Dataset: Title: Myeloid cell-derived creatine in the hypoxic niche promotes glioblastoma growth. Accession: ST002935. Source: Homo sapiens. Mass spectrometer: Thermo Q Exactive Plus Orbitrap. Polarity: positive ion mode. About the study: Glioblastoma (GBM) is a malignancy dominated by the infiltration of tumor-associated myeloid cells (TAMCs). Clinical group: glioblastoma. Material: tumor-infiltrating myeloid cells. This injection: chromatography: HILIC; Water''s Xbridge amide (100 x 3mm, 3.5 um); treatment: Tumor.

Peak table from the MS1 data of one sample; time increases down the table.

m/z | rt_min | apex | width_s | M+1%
518.9661 | 10.64 | 1.5e6 | 34 | -
579.9697 | 10.64 | 1.5e6 | 25 | -
568.4907 | 10.64 | 1.3e6 | 23 | -
772.9942 | 10.64 | 1.2e6 | 23 | 60
530.9813 | 10.64 | 9.9e5 | 16 | -
825.9771 | 10.64 | 9.0e5 | 18 | -
638.0102 | 10.64 | 8.8e5 | 10 | -
720.0131 | 10.64 | 8.8e5 | 19 | 43
66.3336 | 10.64 | 8.7e5 | 21 | -
82.0263 | 10.64 | 8.0e5 | 25 | -
67.2485 | 10.64 | 7.5e5 | 27 | -
786.9535 | 10.64 | 6.6e5 | 30 | -
310.0249 | 10.64 | 6.0e5 | 23 | -
187.0241 | 10.64 | 5.6e5 | 23 | -
761.5152 | 10.64 | 5.5e5 | 7 | -
90.9766 | 10.64 | 5.2e5 | 28 | -
135.0027 | 10.64 | 5.2e5 | 32 | -
703.4744 | 10.64 | 4.9e5 | 25 | -
580.4706 | 10.64 | 4.7e5 | 14 | -
87.7490 | 10.64 | 4.0e5 | 23 | -
75.4438 | 10.64 | 3.7e5 | 23 | -
105.0043 | 10.64 | 3.4e5 | 7 | -
186.9655 | 10.64 | 3.2e5 | 32 | -
622.9729 | 10.64 | 2.6e5 | 27 | -
270.9776 | 10.67 | 8.3e6 | 32 | 7
202.9691 | 10.67 | 4.0e6 | 40 | -
376.9416 | 10.67 | 1.5e6 | 34 | -
448.9782 | 10.67 | 1.3e6 | 20 | -
622.9499 | 10.67 | 1.2e6 | 30 | -
540.9481 | 10.67 | 1.1e6 | 32 | -
704.9519 | 10.67 | 1.1e6 | 28 | -
336.9854 | 10.67 | 1.0e6 | 18 | -
680.9904 | 10.67 | 9.9e5 | 28 | -
673.9515 | 10.67 | 7.6e5 | 18 | -
744.4763 | 10.67 | 6.8e5 | 25 | -
600.9686 | 10.67 | 6.5e5 | 30 | -
472.9964 | 10.67 | 6.2e5 | 9 | -
808.9358 | 10.67 | 6.1e5 | 30 | -
188.9745 | 10.67 | 4.4e5 | 36 | -
147.0158 | 10.67 | 4.0e5 | 30 | -
